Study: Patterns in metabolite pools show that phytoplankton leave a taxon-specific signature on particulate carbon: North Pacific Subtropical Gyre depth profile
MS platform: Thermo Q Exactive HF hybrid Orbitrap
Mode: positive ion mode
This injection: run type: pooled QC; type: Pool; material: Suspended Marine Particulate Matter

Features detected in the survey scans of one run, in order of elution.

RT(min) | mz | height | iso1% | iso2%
2.46 | 136.062 | 1.6e5 | - | -
2.46 | 448.351 | 5.5e4 | - | -
2.46 | 200.103 | 2.4e4 | - | -
2.47 | 118.069 | 4.2e4 | - | -
2.48 | 173.081 | 2.0e4 | - | -
2.48 | 171.102 | 2.4e4 | - | -
2.49 | 186.124 | 3.4e4 | - | -
2.50 | 209.104 | 2.2e4 | - | -
2.50 | 121.029 | 2.0e4 | - | -
2.51 | 127.087 | 2.7e5 | 6 | -
2.51 | 152.057 | 6.3e4 | - | -
2.51 | 190.119 | 3.3e4 | - | -
2.51 | 181.086 | 2.0e4 | - | -
2.51 | 191.129 | 2.0e4 | - | -
2.51 | 100.040 | 2.0e5 | - | -
2.51 | 136.062 | 1.7e5 | - | -
2.51 | 168.113 | 8.0e4 | - | -
2.51 | 101.108 | 3.4e4 | - | -
2.53 | 155.093 | 8.8e4 | - | -
2.53 | 189.087 | 2.0e4 | - | -
2.54 | 171.101 | 2.1e4 | - | -
2.55 | 113.035 | 2.1e4 | - | -
2.56 | 216.096 | 1.1e5 | - | -
2.56 | 171.101 | 2.4e4 | - | -
2.57 | 245.186 | 1.3e5 | - | -
2.57 | 295.166 | 5.3e4 | - | -
2.57 | 157.061 | 2.4e4 | - | -
2.57 | 138.055 | 2.1e4 | - | -
2.57 | 208.156 | 2.0e4 | - | -
2.58 | 120.085 | 2.4e4 | - | -
2.59 | 290.160 | 7.2e4 | - | -
2.59 | 172.072 | 3.7e4 | - | -
2.61 | 206.068 | 3.0e4 | - | -
2.62 | 97.029 | 2.0e4 | - | -
2.62 | 181.072 | 2.0e4 | - | -
2.63 | 224.151 | 2.1e4 | - | -
2.64 | 216.096 | 1.1e5 | - | -
2.64 | 189.087 | 2.2e4 | - | -
2.64 | 167.549 | 2.2e4 | - | -
2.64 | 214.064 | 5.5e4 | - | -
2.64 | 237.222 | 2.2e4 | - | -
2.67 | 129.102 | 1.4e5 | - | -
2.67 | 134.045 | 1.1e5 | - | -
2.67 | 216.094 | 1.0e5 | - | -
2.67 | 143.045 | 3.8e4 | - | -
2.67 | 175.108 | 2.2e4 | - | -
2.67 | 250.048 | 2.0e4 | - | -
2.68 | 132.085 | 1.1e5 | - | -
2.68 | 167.056 | 2.0e4 | - | -
2.68 | 292.129 | 2.0e4 | - | -
2.68 | 370.695 | 2.9e4 | - | -
2.68 | 185.024 | 2.1e4 | - | -
2.70 | 171.077 | 3.5e4 | - | -
2.70 | 137.108 | 3.2e4 | - | -
2.70 | 196.017 | 2.2e4 | - | -
2.70 | 113.097 | 2.2e4 | - | -
2.71 | 132.066 | 8.0e4 | - | -
2.71 | 145.097 | 1.1e5 | - | -
2.71 | 191.129 | 2.5e4 | - | -
2.72 | 298.186 | 4.4e4 | - | -
2.72 | 146.129 | 4.3e4 | - | -
2.72 | 287.190 | 2.3e4 | - | -
2.72 | 178.991 | 2.1e4 | - | -
2.73 | 303.142 | 5.0e4 | - | -
2.73 | 281.160 | 4.4e4 | - | -
2.73 | 326.218 | 3.6e4 | - | -
2.73 | 111.081 | 2.9e4 | - | -
2.73 | 109.522 | 2.3e4 | - | -
2.73 | 238.130 | 3.0e4 | - | -
2.74 | 171.102 | 2.4e4 | - | -
2.74 | 92.035 | 3.0e4 | - | -
2.74 | 100.511 | 2.0e4 | - | -
2.76 | 100.051 | 3.8e4 | - | -
2.76 | 444.163 | 2.7e4 | - | -
2.77 | 371.228 | 2.6e4 | - | -
2.78 | 388.255 | 5.6e4 | - | -
2.78 | 109.522 | 2.1e4 | - | -
2.78 | 214.117 | 2.2e4 | - | -
2.78 | 262.119 | 2.1e4 | - | -
2.79 | 130.008 | 2.5e4 | - | -
2.79 | 356.192 | 1.1e5 | - | -
2.79 | 384.223 | 7.2e4 | - | -
2.80 | 199.119 | 4.7e4 | - | -
2.81 | 372.223 | 4.2e4 | - | -
2.81 | 295.166 | 4.0e4 | - | -
2.81 | 400.255 | 2.2e4 | - | -
2.81 | 173.081 | 2.0e4 | - | -
2.82 | 90.056 | 5.7e4 | - | -
2.82 | 154.061 | 2.9e4 | - | -
2.82 | 436.343 | 2.0e4 | - | -
2.82 | 184.072 | 2.3e4 | - | -
2.83 | 145.061 | 1.3e5 | - | -
2.83 | 130.061 | 8.0e4 | - | -
2.83 | 174.124 | 6.6e4 | - | -
2.83 | 120.024 | 6.1e4 | - | -
2.83 | 159.113 | 3.7e4 | - | -
2.83 | 201.135 | 2.5e4 | - | -
2.83 | 98.048 | 2.3e4 | - | -
2.83 | 167.549 | 2.1e4 | - | -
2.83 | 121.076 | 2.0e4 | - | -
2.84 | 136.062 | 2.8e5 | - | -
2.84 | 195.088 | 1.6e5 | - | -
2.84 | 158.093 | 1.5e5 | - | -
2.84 | 174.088 | 5.7e4 | - | -
2.84 | 96.069 | 3.5e4 | - | -
2.84 | 137.071 | 2.6e4 | - | -
2.84 | 169.097 | 2.4e4 | - | -
2.84 | 99.014 | 2.4e4 | - | -
2.84 | 115.039 | 2.4e4 | - | -
2.84 | 113.035 | 2.3e4 | - | -
2.84 | 110.084 | 2.0e4 | - | -
2.84 | 355.197 | 3.0e4 | - | -
2.85 | 171.101 | 2.5e4 | - | -
2.85 | 176.103 | 4.2e4 | - | -
2.85 | 519.140 | 2.1e4 | - | -
2.87 | 377.179 | 3.8e4 | - | -
2.87 | 211.062 | 2.2e4 | - | -
2.88 | 158.129 | 2.4e4 | - | -
2.88 | 196.108 | 2.2e4 | - | -
2.88 | 175.108 | 1.9e4 | - | -
2.88 | 115.051 | 1.9e5 | - | -
2.88 | 149.092 | 6.1e4 | - | -
2.88 | 189.087 | 2.1e4 | - | -
2.90 | 147.113 | 2.0e4 | - | -
2.90 | 345.145 | 2.3e4 | - | -
2.90 | 313.128 | 2.1e4 | - | -
2.91 | 361.147 | 8.7e4 | - | -
2.92 | 216.096 | 1.2e5 | - | -
2.92 | 339.165 | 4.2e4 | - | -
2.92 | 171.102 | 2.2e4 | - | -
2.92 | 163.112 | 2.0e4 | - | -
2.93 | 169.123 | 3.7e4 | - | -
2.94 | 171.088 | 3.0e4 | - | -
2.94 | 150.040 | 2.1e4 | - | -
2.95 | 171.101 | 2.0e4 | - | -
2.95 | 276.135 | 2.0e4 | - | -
2.97 | 249.133 | 3.6e5 | 12 | -
2.97 | 294.191 | 3.2e5 | 17 | -
2.97 | 99.045 | 1.8e5 | - | -
2.98 | 266.160 | 1.3e5 | 13 | -
2.98 | 204.098 | 2.4e4 | - | -
2.98 | 325.176 | 2.3e4 | - | -
2.98 | 134.064 | 2.1e4 | - | -
2.99 | 109.522 | 2.1e4 | - | -
3.00 | 139.982 | 4.6e4 | - | -
3.00 | 208.191 | 4.4e4 | - | -
3.00 | 159.027 | 2.2e4 | - | -
3.00 | 135.044 | 2.0e4 | - | -
3.01 | 185.115 | 3.6e5 | 8 | -
3.01 | 131.045 | 6.0e4 | - | -
3.01 | 111.081 | 3.4e4 | - | -
3.02 | 164.136 | 3.4e4 | - | -
3.02 | 243.183 | 2.8e4 | - | -
3.02 | 216.094 | 9.6e4 | - | -
3.03 | 136.062 | 1.6e5 | - | -
3.03 | 231.116 | 2.5e4 | - | -
3.04 | 216.096 | 1.2e5 | - | -
3.04 | 151.091 | 3.2e4 | - | -
3.04 | 352.197 | 2.9e4 | - | -
3.04 | 213.284 | 3.6e4 | - | -
3.04 | 214.900 | 3.4e4 | - | -
3.05 | 196.091 | 8.4e4 | - | -
3.05 | 289.128 | 4.5e4 | - | -
3.05 | 354.033 | 2.2e4 | - | -
3.05 | 447.348 | 1.7e5 | - | -
3.05 | 150.085 | 1.1e5 | - | -
3.05 | 143.101 | 3.2e4 | - | -
3.05 | 142.134 | 3.1e4 | - | -
3.05 | 218.073 | 2.6e4 | - | -
3.05 | 150.040 | 1.9e4 | - | -
3.06 | 136.062 | 1.6e5 | - | -
3.06 | 111.081 | 3.3e4 | - | -
3.07 | 118.069 | 4.6e4 | - | -
3.07 | 122.020 | 2.2e4 | - | -
3.07 | 99.014 | 2.0e4 | - | -
3.07 | 156.966 | 2.0e4 | - | -
3.07 | 209.104 | 2.1e4 | - | -
3.08 | 137.082 | 1.9e5 | - | -
3.08 | 181.109 | 8.7e4 | - | -
3.08 | 173.092 | 5.0e4 | - | -
3.08 | 130.069 | 2.8e4 | - | -
3.08 | 135.092 | 2.4e4 | - | -
3.08 | 97.029 | 2.0e4 | - | -
3.08 | 214.115 | 4.8e4 | - | -
3.10 | 91.051 | 6.7e4 | - | -
3.11 | 222.098 | 3.7e4 | - | -
3.11 | 457.112 | 3.0e4 | - | -
3.11 | 141.102 | 2.7e4 | - | -
3.11 | 120.085 | 2.2e4 | - | -
3.12 | 117.066 | 3.6e5 | - | -
3.12 | 113.108 | 2.6e5 | - | -
3.12 | 133.097 | 1.9e5 | - | -
3.12 | 104.071 | 1.4e5 | - | -
3.12 | 135.077 | 1.2e5 | - | -
3.12 | 163.071 | 9.1e4 | - | -
3.12 | 186.088 | 8.3e4 | - | -
3.12 | 106.050 | 7.7e4 | - | -
3.12 | 117.103 | 5.9e4 | - | -
3.12 | 110.522 | 2.7e4 | - | -
3.12 | 128.090 | 2.1e4 | - | -
